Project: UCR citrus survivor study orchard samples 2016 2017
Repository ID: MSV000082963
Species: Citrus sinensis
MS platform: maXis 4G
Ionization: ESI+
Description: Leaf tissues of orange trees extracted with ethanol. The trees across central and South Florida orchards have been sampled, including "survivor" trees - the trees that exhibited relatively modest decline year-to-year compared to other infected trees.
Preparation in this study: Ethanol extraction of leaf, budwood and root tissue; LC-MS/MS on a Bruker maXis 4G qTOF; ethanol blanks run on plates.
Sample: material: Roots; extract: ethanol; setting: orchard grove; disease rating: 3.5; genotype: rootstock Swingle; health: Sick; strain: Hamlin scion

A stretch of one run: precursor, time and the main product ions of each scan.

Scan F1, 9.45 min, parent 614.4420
79.054 (4)
100.079 (3)
119.089 (3)
121.099 (6)
130.082 (3)
173.133 (5)
183.116 (3)
201.169 (5)
202.129 (3)
202.180 (6)
203.030 (4)
229.082 (5)
245.159 (3)
259.052 (3)
339.118 (5)
340.122 (13)
350.023 (3)
361.371 (3)
363.222 (4)
407.371 (4)
417.311 (3)
432.857 (3)
435.331 (4)
449.809 (4)
465.111 (3)
476.258 (3)
494.354 (4)
498.157 (3)
502.263 (3)
516.217 (3)
537.409 (3)
560.525 (3)
599.961 (4)
610.877 (4)
611.390 (4)
614.444 (100)

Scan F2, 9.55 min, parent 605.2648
182.095 (2)
225.151 (2)
232.115 (3)
233.121 (2)
234.133 (3)
243.072 (2)
250.162 (6)
254.050 (3)
255.051 (2)
280.065 (3)
294.083 (3)
310.075 (8)
310.110 (33)
311.112 (7)
320.110 (3)
324.085 (3)
325.101 (2)
338.104 (84)
339.104 (15)
340.120 (11)
345.240 (3)
390.131 (3)
462.241 (3)
487.200 (2)
587.255 (14)
588.253 (6)
589.264 (7)
602.728 (2)
605.266 (100)

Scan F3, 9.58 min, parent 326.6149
123.120 (16)
149.141 (20)
171.090 (19)
181.069 (32)
191.085 (19)
203.037 (25)
204.033 (18)
209.085 (20)
211.077 (19)
212.081 (24)
213.055 (16)
215.032 (26)
225.068 (17)
227.071 (24)
228.044 (16)
239.073 (78)
241.046 (86)
250.840 (17)
253.086 (42)
253.187 (25)
259.098 (28)
260.775 (17)
271.093 (100)
272.041 (24)
278.070 (28)
281.075 (17)
285.117 (27)
297.117 (63)
298.120 (29)
303.268 (20)
305.083 (20)
306.082 (39)
314.083 (20)
315.106 (63)
315.264 (25)
324.117 (22)

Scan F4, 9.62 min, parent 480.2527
133.105 (14)
181.098 (19)
182.095 (24)
184.115 (20)
196.115 (47)
197.139 (14)
201.057 (12)
203.081 (17)
213.063 (19)
246.086 (14)
249.153 (14)
251.068 (14)
252.175 (100)
253.063 (12)
253.175 (14)
267.013 (12)
283.094 (13)
304.145 (14)
306.105 (14)
318.143 (22)
339.105 (12)
344.133 (12)
348.128 (12)
354.001 (13)
358.140 (14)
401.690 (13)
411.197 (12)
412.071 (12)
412.206 (40)
423.060 (14)
423.194 (13)
424.201 (38)
425.196 (12)
476.236 (28)
478.210 (19)
480.252 (46)

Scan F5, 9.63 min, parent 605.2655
196.114 (2)
233.122 (2)
234.128 (3)
242.047 (2)
248.144 (3)
249.152 (2)
250.162 (9)
280.062 (3)
310.076 (4)
310.108 (34)
311.113 (6)
323.084 (2)
338.104 (85)
339.107 (19)
340.118 (10)
341.117 (2)
390.136 (3)
503.193 (3)
547.225 (3)
587.256 (28)
588.258 (11)
589.261 (3)
605.266 (100)

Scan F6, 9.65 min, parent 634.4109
168.081 (12)
170.102 (6)
180.085 (10)
181.088 (57)
182.093 (21)
183.105 (9)
184.116 (11)
194.132 (8)
195.103 (7)
196.114 (100)
197.122 (10)
204.086 (8)
207.071 (7)
224.109 (30)
226.129 (9)
236.147 (8)
238.159 (41)
239.161 (10)
248.145 (20)
256.180 (8)
266.093 (10)
266.153 (88)
267.157 (39)
268.166 (8)
284.163 (78)
285.162 (10)
385.008 (7)
424.196 (6)
474.366 (6)
498.414 (6)
519.307 (9)
527.021 (7)
550.746 (7)
557.007 (7)
581.665 (6)
634.413 (14)

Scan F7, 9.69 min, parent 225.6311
81.069 (11)
95.084 (6)
107.090 (13)
127.974 (6)
130.070 (8)
133.018 (6)
133.100 (8)
135.120 (7)
138.976 (5)
141.092 (7)
145.952 (6)
146.995 (5)
147.112 (6)
150.098 (6)
153.166 (7)
165.021 (9)
165.094 (6)
173.112 (7)
179.112 (7)
181.004 (6)
182.119 (18)
183.031 (8)
184.886 (6)
185.023 (8)
185.058 (7)
186.958 (8)
189.165 (5)
196.114 (41)
200.129 (6)
205.119 (80)
209.844 (8)
212.146 (13)
214.123 (100)
219.080 (6)
219.965 (6)
221.146 (12)

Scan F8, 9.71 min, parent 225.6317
90.976 (7)
95.087 (9)
111.104 (5)
113.945 (6)
117.982 (5)
123.121 (5)
128.987 (9)
134.981 (7)
155.974 (7)
158.904 (4)
159.013 (5)
161.014 (4)
162.106 (7)
165.012 (5)
171.037 (6)
173.106 (4)
174.116 (6)
175.029 (5)
179.833 (8)
179.984 (6)
184.999 (9)
191.125 (5)
192.912 (5)
193.065 (5)
193.117 (5)
196.113 (34)
201.969 (5)
205.119 (100)
210.918 (5)
212.956 (6)
214.030 (5)
214.125 (73)
218.913 (5)
221.144 (5)
223.132 (7)
224.116 (6)

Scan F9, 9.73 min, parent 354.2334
81.071 (5)
95.083 (3)
110.109 (3)
143.055 (2)
147.120 (2)
150.098 (1)
161.123 (2)
165.010 (3)
174.124 (1)
176.138 (2)
182.116 (5)
191.109 (2)
196.116 (13)
205.123 (5)
205.263 (1)
214.125 (5)
237.079 (2)
239.100 (1)
251.095 (2)
259.193 (2)
263.138 (2)
284.212 (2)
289.087 (2)
305.685 (2)
317.241 (4)
321.139 (1)
321.217 (2)
326.221 (1)
336.261 (2)
339.225 (2)
341.231 (2)
347.228 (2)
349.060 (2)
349.222 (2)
352.258 (2)
354.234 (100)

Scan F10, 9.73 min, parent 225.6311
83.083 (7)
93.056 (5)
95.083 (10)
119.977 (4)
121.103 (6)
126.126 (5)
132.964 (6)
132.996 (7)
137.011 (5)
138.062 (6)
140.988 (4)
145.954 (8)
155.972 (7)
160.033 (5)
161.072 (6)
163.109 (6)
165.006 (5)
166.075 (7)
171.002 (8)
173.109 (7)
175.040 (7)
183.960 (6)
185.063 (6)
187.111 (6)
191.129 (8)
196.085 (6)
196.116 (14)
202.891 (5)
203.033 (5)
205.118 (82)
213.059 (4)
214.123 (100)
215.128 (8)
216.837 (7)
219.069 (5)
221.150 (10)

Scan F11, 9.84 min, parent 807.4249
250.163 (2)
381.208 (12)
382.213 (2)
403.188 (56)
404.192 (13)
405.209 (2)
427.225 (100)
428.226 (32)
429.228 (3)
807.429 (3)

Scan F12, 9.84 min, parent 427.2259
81.069 (6)
99.078 (5)
173.096 (4)
175.145 (5)
193.083 (4)
218.875 (5)
219.186 (4)
222.124 (5)
226.131 (4)
227.073 (4)
239.108 (4)
245.082 (4)
250.158 (5)
265.083 (4)
269.153 (4)
271.103 (4)
278.075 (5)
284.149 (4)
298.042 (4)
298.121 (5)
310.349 (4)
316.098 (4)
325.147 (7)
339.104 (6)
339.133 (7)
339.168 (4)
353.214 (5)
373.179 (4)
381.149 (5)
381.206 (94)
381.660 (4)
382.211 (23)
384.073 (4)
387.244 (5)
403.042 (4)
427.223 (100)

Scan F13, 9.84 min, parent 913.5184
114.951 (3)
120.088 (2)
149.140 (3)
181.095 (2)
188.072 (3)
202.983 (4)
204.936 (4)
219.115 (3)
220.109 (3)
223.152 (3)
234.126 (7)
235.130 (3)
243.096 (2)
246.926 (3)
247.931 (4)
249.056 (3)
250.160 (100)
251.164 (14)
252.170 (5)
253.071 (2)
262.038 (3)
326.145 (3)
339.109 (3)
353.166 (3)
363.174 (2)
380.232 (3)
381.204 (5)
445.268 (3)
446.266 (3)
531.311 (3)
533.317 (21)
534.330 (6)
565.955 (3)
602.893 (3)
677.727 (3)
789.996 (4)

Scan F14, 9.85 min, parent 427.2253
119.083 (8)
159.113 (8)
185.120 (9)
187.000 (10)
208.111 (9)
215.052 (8)
234.069 (8)
241.029 (8)
250.165 (19)
262.963 (9)
264.177 (12)
269.145 (9)
274.046 (13)
284.026 (8)
284.062 (10)
303.129 (8)
310.078 (12)
310.109 (8)
313.328 (8)
324.059 (8)
324.090 (11)
325.144 (15)
338.073 (8)
339.165 (22)
340.120 (8)
345.239 (8)
361.860 (10)
380.831 (10)
381.130 (13)
381.211 (79)
382.214 (43)
399.285 (9)
402.825 (8)
403.985 (8)
406.133 (8)
427.228 (100)

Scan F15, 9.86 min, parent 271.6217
135.084 (10)
183.084 (9)
188.037 (8)
190.064 (8)
193.071 (12)
196.061 (8)
197.135 (10)
200.061 (14)
207.068 (8)
209.030 (8)
209.066 (9)
219.090 (9)
220.079 (8)
223.097 (7)
225.056 (7)
228.094 (45)
229.096 (9)
230.093 (16)
236.093 (7)
237.099 (100)
246.104 (21)
248.726 (9)
248.769 (8)
249.104 (66)
251.784 (8)
253.022 (8)
254.807 (10)
255.128 (8)
258.119 (26)
260.107 (27)
265.062 (10)

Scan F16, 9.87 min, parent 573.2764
86.096 (11)
87.100 (3)
120.034 (2)
194.099 (2)
196.105 (2)
199.179 (4)
205.093 (2)
211.144 (7)
217.132 (3)
220.112 (10)
227.181 (3)
234.127 (11)
235.137 (18)
236.135 (2)
250.086 (2)
250.161 (100)
251.165 (15)
308.090 (4)
310.108 (3)
316.203 (2)
324.123 (8)
324.235 (2)
325.127 (4)
340.258 (3)
355.156 (2)
365.168 (2)
381.198 (5)
382.222 (3)
405.777 (3)
442.308 (2)
462.324 (3)
518.866 (5)
519.362 (4)
539.512 (2)
573.270 (11)

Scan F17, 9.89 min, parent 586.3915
86.098 (74)
87.101 (15)
120.078 (19)
157.110 (5)
166.162 (8)
199.185 (6)
211.149 (7)
227.175 (6)
241.141 (5)
272.096 (5)
281.209 (6)
282.227 (5)
300.893 (7)
335.247 (5)
340.242 (5)
342.212 (7)
358.129 (5)
376.237 (6)
377.354 (5)
416.779 (5)
460.730 (7)
472.302 (6)
519.368 (8)
528.742 (6)
529.787 (8)
529.857 (9)
530.356 (23)
548.738 (6)
556.986 (5)
572.407 (17)
572.901 (14)
574.412 (5)
575.351 (6)
578.357 (5)
584.217 (5)
586.391 (100)

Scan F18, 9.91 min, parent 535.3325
168.081 (3)
180.081 (3)
181.090 (8)
182.094 (3)
184.112 (2)
196.113 (24)
197.116 (4)
237.151 (2)
250.161 (5)
252.176 (100)
253.179 (24)
447.282 (3)
535.332 (8)

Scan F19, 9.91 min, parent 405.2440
81.069 (6)
95.084 (5)
107.089 (8)
123.118 (4)
131.051 (13)
135.114 (5)
149.135 (11)
159.046 (5)
163.148 (37)
164.153 (6)
173.059 (4)
187.041 (6)
189.056 (96)
190.061 (8)
203.072 (22)
203.177 (4)
213.057 (4)
215.070 (4)
229.087 (11)
240.080 (4)
243.102 (25)
244.104 (5)
255.103 (100)
256.104 (12)
267.104 (7)
269.118 (68)
270.127 (10)
271.129 (4)
281.120 (19)
283.133 (11)
295.134 (9)
310.152 (4)
323.163 (6)
350.192 (4)
403.189 (5)
405.245 (42)

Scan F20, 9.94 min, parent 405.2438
95.086 (6)
121.101 (6)
131.051 (23)
135.117 (8)
159.046 (15)
159.081 (4)
163.150 (44)
175.039 (10)
177.054 (6)
189.055 (100)
190.058 (15)
199.041 (9)
201.058 (6)
203.072 (38)
213.059 (4)
215.071 (5)
229.090 (11)
243.104 (18)
244.102 (4)
255.103 (94)
256.106 (21)
257.115 (7)
267.107 (8)
269.120 (74)
270.120 (9)
271.129 (9)
281.120 (30)
283.134 (8)
293.122 (4)
295.137 (13)
297.150 (8)
309.157 (4)
323.167 (7)
324.167 (4)
349.186 (7)
405.244 (55)

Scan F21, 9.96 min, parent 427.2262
116.974 (6)
127.971 (3)
139.991 (7)
142.078 (3)
147.113 (3)
149.124 (3)
194.011 (3)
209.120 (4)
210.000 (3)
229.081 (3)
232.052 (4)
248.073 (3)
252.045 (3)
254.157 (3)
265.086 (9)
269.093 (3)
292.844 (3)
304.103 (3)
313.144 (9)
314.131 (3)
321.084 (3)
332.224 (3)
332.838 (3)
361.058 (3)
365.141 (4)
368.105 (4)
377.143 (4)
381.184 (5)
386.654 (3)
404.092 (3)
404.119 (3)
425.233 (3)
425.391 (3)
425.475 (3)
427.226 (100)

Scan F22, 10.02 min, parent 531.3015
181.089 (7)
184.111 (6)
196.114 (14)
220.112 (7)
221.125 (7)
232.115 (4)
234.131 (9)
235.137 (21)
248.139 (6)
250.161 (100)
251.163 (14)
252.176 (88)
253.181 (5)
257.082 (4)
260.149 (5)
286.153 (6)
334.149 (5)
347.150 (5)
348.200 (5)
372.165 (5)
374.187 (5)
375.189 (5)
385.167 (5)
387.186 (21)
413.227 (5)
443.252 (25)
444.260 (11)
445.263 (14)
457.229 (4)
463.276 (5)
471.255 (6)
475.230 (5)
476.253 (4)
513.297 (9)
515.314 (5)
531.304 (53)

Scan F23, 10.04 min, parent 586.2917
161.132 (2)
163.134 (2)
176.067 (2)
183.106 (2)
203.143 (2)
234.090 (2)
245.089 (3)
257.087 (2)
259.094 (4)
273.063 (2)
285.106 (2)
308.915 (2)
314.154 (3)
333.082 (2)
334.117 (14)
335.130 (8)
340.121 (2)
353.207 (2)
381.203 (3)
382.846 (3)
404.198 (2)
420.201 (2)
421.170 (2)
423.285 (3)
432.302 (2)
436.239 (2)
437.814 (2)
455.162 (2)
477.237 (2)
502.314 (2)
514.821 (2)
561.026 (2)
583.291 (5)
583.389 (2)
583.784 (2)
586.296 (100)

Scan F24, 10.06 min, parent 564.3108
147.119 (8)
177.059 (6)
184.114 (15)
194.102 (6)
209.119 (5)
236.111 (19)
247.101 (8)
257.083 (24)
259.093 (13)
271.097 (8)
283.124 (5)
287.099 (6)
287.128 (21)
297.120 (6)
306.267 (7)
312.130 (5)
313.105 (8)
313.147 (100)
314.148 (35)
331.218 (9)
332.221 (5)
335.195 (7)
335.685 (9)
337.105 (5)
350.002 (7)
381.210 (8)
393.204 (7)
398.170 (6)
399.185 (6)
454.223 (7)
494.199 (7)
529.585 (6)
541.252 (8)
541.288 (7)
559.287 (6)
564.312 (89)

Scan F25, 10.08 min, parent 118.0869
96.022 (8)
118.087 (100)

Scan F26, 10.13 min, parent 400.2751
95.090 (4)
115.038 (3)
125.131 (3)
127.042 (3)
131.081 (3)
145.107 (5)
149.016 (6)
199.067 (4)
200.989 (3)
225.148 (4)
227.100 (3)
242.131 (4)
243.209 (5)
249.119 (4)
258.229 (5)
271.245 (7)
274.240 (4)
287.088 (3)
287.185 (3)
313.199 (3)
317.253 (22)
321.217 (6)
322.187 (3)
335.262 (21)
336.266 (6)
341.142 (3)
345.272 (6)
353.164 (3)
359.921 (6)
369.856 (4)
377.657 (4)
378.068 (4)
381.307 (9)
391.215 (4)
393.254 (4)
400.275 (100)

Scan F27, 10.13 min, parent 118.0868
116.964 (14)
117.953 (9)
118.087 (100)

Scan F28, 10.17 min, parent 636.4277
121.029 (10)
121.102 (6)
147.117 (5)
168.077 (11)
169.086 (6)
177.057 (5)
181.091 (29)
184.111 (6)
189.056 (6)
194.093 (5)
196.114 (63)
197.120 (5)
224.112 (13)
225.112 (5)
226.127 (7)
233.117 (8)
238.160 (14)
243.104 (5)
245.083 (7)
248.142 (18)
256.059 (5)
266.091 (6)
266.154 (100)
267.160 (22)
269.166 (5)
284.067 (6)
284.125 (5)
284.168 (38)
285.166 (11)
370.203 (5)
553.254 (6)
560.379 (7)
561.391 (5)
618.425 (6)
619.429 (5)
636.426 (14)

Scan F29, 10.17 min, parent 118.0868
95.948 (5)
118.086 (100)

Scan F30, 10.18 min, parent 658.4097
121.030 (28)
181.092 (22)
182.092 (9)
196.073 (7)
196.115 (37)
197.115 (7)
201.057 (7)
203.125 (8)
213.108 (7)
214.123 (19)
243.098 (9)
265.085 (13)
266.160 (11)
267.117 (7)
270.087 (8)
284.179 (9)
286.140 (7)
302.176 (8)
303.179 (10)
306.108 (9)
306.150 (44)
310.106 (10)
337.110 (8)
351.151 (14)
375.254 (35)
376.256 (14)
381.197 (11)
419.221 (69)
420.224 (23)
539.202 (7)
626.514 (8)
655.453 (8)
656.251 (9)
656.295 (9)
656.400 (23)
658.411 (100)
